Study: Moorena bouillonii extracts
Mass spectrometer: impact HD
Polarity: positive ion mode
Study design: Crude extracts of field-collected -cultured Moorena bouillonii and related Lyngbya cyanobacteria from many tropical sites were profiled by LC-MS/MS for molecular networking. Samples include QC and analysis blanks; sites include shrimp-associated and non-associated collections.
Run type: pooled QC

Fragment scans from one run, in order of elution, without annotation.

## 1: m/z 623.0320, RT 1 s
[623.0319,100] / [558.0148,30] / [541.0073,11] / [540.0043,91] / [477.9858,37] / [475.9898,19] / [457.9787,6] / [455.9826,19] / [415.9664,13] / [413.9717,12]
[395.9602,4] / [393.9639,20] / [373.9573,5] / [353.9472,4] / [351.9515,8] / [331.9448,12] / [329.9494,4] / [291.9277,4] / [290.9166,4] / [289.9317,6]
[287.9361,4] / [269.9241,4]

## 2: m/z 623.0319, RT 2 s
[623.0314,100] / [558.0151,30] / [541.0062,10] / [540.0036,95] / [477.9855,39] / [475.9903,20] / [457.9801,6] / [455.9839,20] / [415.9673,13] / [413.9706,15]
[395.9599,5] / [393.9641,22] / [373.9560,4] / [353.9462,5] / [351.9526,8] / [333.9409,4] / [331.9438,12] / [329.9484,4] / [291.9267,5] / [289.9317,7]
[287.9361,4] / [269.9244,4]

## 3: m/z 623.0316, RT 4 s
[623.0314,100] / [558.0148,32] / [541.0076,12] / [540.0038,95] / [478.9841,4] / [477.9852,38] / [475.9888,20] / [457.9785,6] / [455.9835,19] / [415.9671,14]
[413.9720,13] / [395.9608,5] / [393.9639,23] / [373.9577,5] / [353.9458,6] / [351.9521,9] / [333.9403,4] / [331.9434,12] / [329.9480,4] / [291.9269,4]
[290.9141,4] / [289.9313,7] / [287.9352,4] / [125.9658,4]

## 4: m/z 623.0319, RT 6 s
[623.0315,100] / [559.0188,4] / [558.0148,30] / [541.0069,11] / [540.0043,95] / [478.9847,4] / [477.9861,36] / [475.9906,21] / [457.9796,5] / [455.9828,17]
[415.9675,13] / [413.9716,14] / [395.9625,4] / [393.9636,20] / [373.9569,4] / [353.9468,5] / [351.9516,9] / [331.9438,12] / [329.9490,4] / [291.9266,4]
[290.9173,4] / [289.9317,7] / [287.9356,4] / [269.9243,4] / [125.9658,4]

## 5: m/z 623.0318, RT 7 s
[623.0320,100] / [559.0170,4] / [558.0157,30] / [541.0068,10] / [540.0043,87] / [477.9862,35] / [475.9903,18] / [457.9791,6] / [455.9841,18] / [415.9674,12]
[413.9712,13] / [395.9614,4] / [393.9645,20] / [373.9567,4] / [353.9466,4] / [351.9525,8] / [333.9384,4] / [331.9442,12] / [329.9480,5] / [290.9170,4]
[289.9314,6] / [287.9355,4] / [269.9234,5]

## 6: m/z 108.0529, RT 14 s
[108.0526,100] / [106.0368,19] / [96.0138,1] / [95.0190,1] / [94.0318,2] / [93.0268,17] / [92.0193,18] / [91.0239,1] / [81.0218,1] / [80.0173,3]
[79.0224,2] / [78.0004,1] / [77.0056,1] / [67.0200,4] / [66.0115,1] / [65.0040,7]

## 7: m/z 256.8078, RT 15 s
[112.0848,7] / [110.0594,16] / [109.0564,100] / [108.0529,81] / [93.0257,3] / [82.9141,5] / [80.9161,25]

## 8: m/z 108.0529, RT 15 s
[108.0529,100] / [106.0371,18] / [96.0141,1] / [94.0319,3] / [93.0270,23] / [92.0192,22] / [91.0243,1] / [89.0071,1] / [81.0374,1] / [81.0215,1]
[80.0171,3] / [79.0213,3] / [78.0008,1] / [77.0066,1] / [67.0193,3] / [66.0119,4] / [65.0042,8]

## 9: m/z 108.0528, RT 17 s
[108.0527,100] / [106.0369,17] / [96.0147,1] / [94.0302,2] / [93.0269,16] / [92.0191,24] / [81.0385,1] / [80.0177,3] / [79.0212,3] / [78.0010,2]
[77.0031,1] / [67.0196,3] / [67.0070,1] / [66.0120,3] / [65.9996,1] / [65.0043,10]

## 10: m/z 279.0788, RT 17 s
[279.0779,17] / [213.0972,22] / [205.0291,5] / [204.0259,59] / [187.0172,2] / [186.0137,32] / [156.9926,3] / [155.9891,54] / [125.0643,6] / [125.0449,3]
[124.0610,100] / [123.0526,4] / [122.0450,8] / [110.0331,3] / [109.0194,3] / [108.0537,4] / [108.0164,63] / [107.0322,3] / [95.0301,5] / [92.0191,24]
[80.0177,2]

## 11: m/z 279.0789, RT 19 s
[279.0786,10] / [214.1002,2] / [213.0966,21] / [206.0239,3] / [205.0280,3] / [204.0260,52] / [186.0140,27] / [156.9923,3] / [155.9890,43] / [125.0638,6]
[124.0610,100] / [123.0520,3] / [122.0450,9] / [110.0317,4] / [109.0199,4] / [108.0164,62] / [107.0322,3] / [95.0303,5] / [93.0257,3] / [92.0191,27]
[65.0039,2]

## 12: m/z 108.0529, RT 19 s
[108.0523,100] / [106.0366,21] / [94.0300,3] / [93.0266,25] / [92.0192,24] / [80.0176,2] / [79.0223,1] / [78.0013,2] / [68.0223,1] / [67.0195,2]
[66.0109,3] / [65.0039,9]

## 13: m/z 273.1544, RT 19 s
[273.1545,100] / [271.1718,9] / [271.1404,11] / [241.1594,4] / [241.1196,5] / [214.1122,5] / [213.1230,10] / [185.0867,5] / [184.0760,4] / [179.0884,6]
[138.0159,6] / [121.0619,9] / [116.0249,13] / [108.0556,5] / [87.9906,6]

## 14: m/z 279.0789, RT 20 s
[279.0783,12] / [214.1017,2] / [213.0967,18] / [205.0285,5] / [204.0259,49] / [186.0140,24] / [157.9858,3] / [156.9922,3] / [155.9894,42] / [125.0636,7]
[125.0447,5] / [124.0611,100] / [123.0527,4] / [122.0451,9] / [110.0310,3] / [109.0203,4] / [108.0165,68] / [107.0322,3] / [95.0305,8] / [93.0247,2]
[92.0192,28] / [65.0042,2]

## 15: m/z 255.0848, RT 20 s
[224.1017,4] / [181.9898,3] / [171.9897,2] / [168.0631,9] / [140.0297,7] / [140.0085,2] / [139.0205,5] / [118.0226,4] / [117.0289,6] / [116.0261,85]
[108.0541,8] / [107.0447,10] / [89.9864,3] / [88.9921,4] / [87.9907,100] / [59.9559,7]

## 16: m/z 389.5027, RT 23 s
[387.2289,100] / [310.0905,19] / [205.1149,35] / [167.0154,19] / [149.0012,98] / [108.0501,26]

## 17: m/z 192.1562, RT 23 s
[192.1561,100] / [169.0114,3] / [150.0674,4] / [149.9309,7] / [148.0877,3] / [134.0726,3] / [134.0359,4] / [126.9127,5] / [121.0629,26] / [120.0551,25]
[109.9315,4] / [108.9342,3] / [108.0503,10] / [107.9320,15] / [107.0449,53] / [106.0384,8] / [105.9353,25] / [92.0205,3] / [82.9118,3] / [64.9032,3]
[63.8940,4]

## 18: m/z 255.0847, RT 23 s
[255.0836,3] / [253.1621,3] / [168.0642,9] / [158.0488,3] / [140.0287,9] / [139.0201,6] / [138.0126,3] / [118.0232,4] / [117.9326,2] / [117.0279,5]
[116.0262,88] / [107.0447,11] / [106.0378,3] / [88.9938,2] / [87.9908,100] / [59.9542,5]

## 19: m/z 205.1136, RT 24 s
[135.0785,5] / [134.0711,19] / [132.0559,4] / [122.0678,13] / [121.0623,100] / [120.0544,9] / [107.0438,3] / [106.0366,5]

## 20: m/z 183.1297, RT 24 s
[165.9554,7] / [159.9080,7] / [148.9381,12] / [143.8939,5] / [141.9340,5] / [141.8958,5] / [139.8985,5] / [138.9444,5] / [134.9569,4] / [126.9422,13]
[121.9836,4] / [118.9403,3] / [118.9163,4] / [116.9447,42] / [115.9359,11] / [114.9295,5] / [113.9349,11] / [102.8642,11] / [100.8659,13] / [98.9309,5]
[98.8677,19] / [97.9384,15] / [84.9144,4] / [73.0499,9] / [72.9022,6] / [72.0472,100]

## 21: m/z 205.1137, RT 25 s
[148.0881,5] / [135.0788,5] / [134.0721,21] / [122.0684,8] / [121.0622,100] / [120.0549,6] / [107.0435,7] / [106.0370,8]

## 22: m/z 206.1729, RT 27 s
[206.1729,100] / [148.0884,4] / [135.0795,3] / [134.0714,17] / [122.0674,7] / [122.0365,2] / [121.0625,70] / [120.0543,4] / [108.0520,3] / [107.0445,4]
[106.0369,5]

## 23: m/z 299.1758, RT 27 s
[283.1526,8] / [282.1470,24] / [255.1575,16] / [254.1518,100] / [238.1205,5] / [237.1223,27] / [225.1100,8] / [222.0973,6] / [213.1047,5] / [212.1011,24]
[209.0886,5] / [200.0990,7] / [199.0901,11] / [198.0859,35] / [197.0793,7] / [196.0714,6] / [195.0733,20] / [186.0815,16] / [185.0839,11] / [184.0662,26]
[183.0709,8] / [173.0689,5] / [172.0674,32] / [171.0704,11] / [169.0575,6] / [135.0566,6] / [123.0553,6] / [108.0536,15]

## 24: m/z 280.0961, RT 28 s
[280.0952,60] / [278.1972,27] / [278.1470,15] / [266.0757,15] / [265.0710,100] / [238.0641,5] / [237.0729,17] / [236.0685,9] / [219.1559,7] / [210.0875,5]
[209.0770,27] / [208.0724,30] / [207.0658,15] / [205.0470,5] / [193.0499,6] / [182.0637,11] / [167.0674,13] / [166.0658,99] / [155.9881,6] / [134.0722,10]
[124.0617,7] / [107.0552,5] / [94.0367,8] / [83.0528,5]

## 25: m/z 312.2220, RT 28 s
[220.1615,14] / [219.1579,100] / [204.1294,3] / [203.1254,20] / [94.0351,6]

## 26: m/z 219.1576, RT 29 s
[219.1573,73] / [204.1285,10] / [203.1249,100] / [188.1002,6] / [187.0918,10] / [175.1275,7] / [174.0808,3] / [173.0771,4] / [170.0888,6] / [161.1101,17]
[161.0743,9] / [160.1024,5] / [155.0637,3] / [147.0932,5] / [147.0567,4] / [146.0822,4] / [145.0781,12] / [135.0826,3] / [134.0756,4] / [133.0760,23]
[129.0441,3] / [122.0745,3] / [121.0729,18] / [119.0592,18] / [109.0373,3] / [107.0577,5] / [105.0417,10] / [91.0237,6]

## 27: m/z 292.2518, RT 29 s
[220.1609,14] / [219.1580,100] / [203.1251,21]

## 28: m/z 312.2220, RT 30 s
[220.1613,14] / [219.1579,100] / [204.1293,3] / [203.1254,23] / [94.0351,7]

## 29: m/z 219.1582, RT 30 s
[219.1574,88] / [204.1281,11] / [203.1253,100] / [189.1074,4] / [188.1001,5] / [187.0934,7] / [185.1122,4] / [175.1278,9] / [173.0768,5] / [170.0884,6]
[161.1109,18] / [161.0748,8] / [160.1036,4] / [157.0788,4] / [147.0925,6] / [147.0565,5] / [145.0781,10] / [142.0539,3] / [135.0892,3] / [133.0764,27]
[131.0606,5] / [121.0741,14] / [119.0586,18] / [117.0446,3] / [107.0573,8] / [105.0421,12] / [93.0397,5] / [91.0235,6]

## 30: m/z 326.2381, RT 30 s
[220.1617,16] / [219.1577,100] / [204.1301,3] / [203.1249,16] / [108.0532,5]

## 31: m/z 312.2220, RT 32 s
[220.1613,14] / [219.1580,100] / [204.1289,3] / [203.1253,23] / [94.0352,7]

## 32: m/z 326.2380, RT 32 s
[220.1619,15] / [219.1575,100] / [204.1304,3] / [203.1252,15] / [108.0522,6]

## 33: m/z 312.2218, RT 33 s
[220.1613,14] / [219.1579,100] / [204.1287,4] / [203.1252,23] / [94.0351,9]

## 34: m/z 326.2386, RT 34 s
[317.0090,3] / [287.0062,4] / [283.0539,3] / [221.1609,3] / [220.1608,11] / [219.1589,100] / [203.1255,23] / [166.9878,3] / [131.9494,3] / [130.9592,3]
[116.0247,3] / [108.0561,6]

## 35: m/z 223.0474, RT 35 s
[214.9669,3] / [210.9908,7] / [209.9946,16] / [208.9947,100] / [208.0166,11] / [207.0147,66] / [196.9548,4] / [195.0624,2] / [194.9787,4] / [192.9794,7]
[191.9827,7] / [190.9822,52] / [189.0034,2] / [176.9623,3] / [169.0135,9] / [164.9642,3] / [151.0016,6] / [91.0260,3] / [73.0127,5]

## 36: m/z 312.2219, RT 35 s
[220.1611,12] / [219.1575,100] / [203.1256,15] / [163.0914,2] / [94.0351,16]

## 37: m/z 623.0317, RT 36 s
[623.0316,100] / [558.0149,29] / [541.0068,11] / [540.0045,90] / [478.9876,4] / [477.9857,36] / [475.9898,21] / [457.9792,6] / [455.9836,18] / [415.9672,14]
[413.9708,14] / [395.9596,4] / [393.9642,20] / [353.9463,5] / [351.9514,8] / [333.9394,4] / [331.9446,12] / [291.9269,4] / [290.9164,4] / [289.9310,6]
[269.9247,4]

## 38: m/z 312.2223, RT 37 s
[220.1607,13] / [219.1577,100] / [203.1251,7] / [163.0897,4] / [94.0350,25]

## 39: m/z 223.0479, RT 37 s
[210.9905,11] / [209.9961,13] / [208.9935,100] / [208.0174,10] / [207.0143,82] / [198.9727,9] / [196.9585,8] / [192.9834,8] / [191.9821,14] / [190.9827,63]
[176.9604,8] / [158.9487,5] / [153.0491,6] / [151.0015,8] / [82.0344,5]

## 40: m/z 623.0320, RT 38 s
[623.0319,100] / [558.0160,33] / [541.0066,11] / [540.0042,95] / [478.9828,4] / [477.9857,38] / [475.9895,21] / [457.9783,5] / [455.9829,19] / [415.9667,15]
[413.9710,14] / [393.9640,23] / [373.9569,4] / [353.9467,4] / [351.9518,9] / [331.9444,12] / [329.9491,4] / [291.9285,4] / [290.9162,4] / [289.9313,6]
[287.9364,4] / [269.9225,4]

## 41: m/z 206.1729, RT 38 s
[206.1725,99] / [151.0482,8] / [150.0448,100] / [148.0881,4] / [136.0828,6] / [135.0794,76] / [134.0718,50] / [125.0217,3] / [118.0508,24] / [117.0431,12]
[106.0363,2] / [103.0261,3] / [93.0276,2]

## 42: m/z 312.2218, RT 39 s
[220.1602,16] / [219.1582,100] / [203.1254,5] / [163.0912,5] / [95.0382,2] / [94.0354,30]

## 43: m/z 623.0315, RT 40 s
[623.0314,100] / [558.0154,29] / [541.0059,11] / [540.0037,97] / [478.9824,4] / [477.9851,38] / [475.9904,22] / [457.9799,8] / [455.9828,18] / [415.9671,13]
[413.9706,14] / [395.9603,4] / [393.9642,22] / [391.9677,4] / [373.9572,5] / [353.9468,4] / [351.9521,9] / [331.9452,12] / [311.9370,4] / [291.9260,4]
[290.9172,5] / [289.9316,6] / [269.9243,4]

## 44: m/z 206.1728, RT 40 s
[206.1729,79] / [151.0485,6] / [150.0444,100] / [136.0831,4] / [135.0793,62] / [134.0717,39] / [119.0540,2] / [118.0505,23] / [117.0429,14]

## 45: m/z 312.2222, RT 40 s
[220.1612,14] / [219.1574,100] / [203.1243,7] / [163.0900,3] / [135.0566,2] / [94.0353,32]

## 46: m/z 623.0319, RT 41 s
[623.0320,100] / [558.0157,31] / [541.0069,10] / [540.0045,96] / [477.9859,36] / [475.9902,23] / [457.9791,7] / [455.9839,20] / [415.9668,14] / [413.9712,16]
[395.9599,4] / [393.9642,22] / [373.9567,5] / [353.9476,5] / [351.9513,8] / [333.9394,4] / [331.9438,12] / [289.9323,8] / [287.9388,4] / [269.9242,4]
[125.9658,4]

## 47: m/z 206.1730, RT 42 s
[206.1727,69] / [151.0475,5] / [150.0450,100] / [148.0888,2] / [136.0833,4] / [135.0797,56] / [134.0715,38] / [125.0223,2] / [118.0508,24] / [117.0432,12]
[106.0357,2] / [103.0255,3]

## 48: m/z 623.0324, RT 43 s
[623.0315,100] / [558.0150,29] / [541.0068,11] / [540.0045,89] / [478.9832,4] / [477.9858,35] / [475.9912,18] / [457.9784,5] / [455.9827,18] / [415.9673,14]
[413.9712,13] / [395.9600,4] / [393.9639,19] / [351.9523,7] / [331.9449,10] / [290.9164,4] / [289.9314,6] / [269.9239,4]

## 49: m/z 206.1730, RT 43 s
[206.1728,81] / [193.0727,3] / [151.0486,9] / [150.0454,100] / [148.0894,6] / [136.0803,5] / [135.0799,76] / [134.0721,53] / [122.0118,4] / [118.0511,27]
[117.0427,10] / [106.0370,8] / [103.0244,5] / [84.9304,3]

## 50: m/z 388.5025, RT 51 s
[376.2534,6] / [332.1256,31] / [331.1216,100] / [330.1947,5] / [275.0568,29] / [249.0741,6] / [232.0614,4] / [231.0643,15] / [227.0303,9] / [189.0139,3]
[176.0008,7] / [174.9959,95] / [149.0003,23] / [147.0913,4] / [133.9449,3] / [83.0164,4]

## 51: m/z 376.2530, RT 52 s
[376.2525,100] / [374.2583,2] / [358.2382,2] / [314.1291,1] / [303.1769,3] / [302.1763,17] / [294.1788,2] / [293.1750,9] / [292.1913,12] / [275.1634,4]
[218.1126,3] / [210.1156,1] / [210.0951,1] / [209.1105,8] / [208.1274,1] / [184.1141,5] / [167.0024,1] / [166.1024,4] / [148.9911,2] / [130.9759,1]
[126.0282,2]
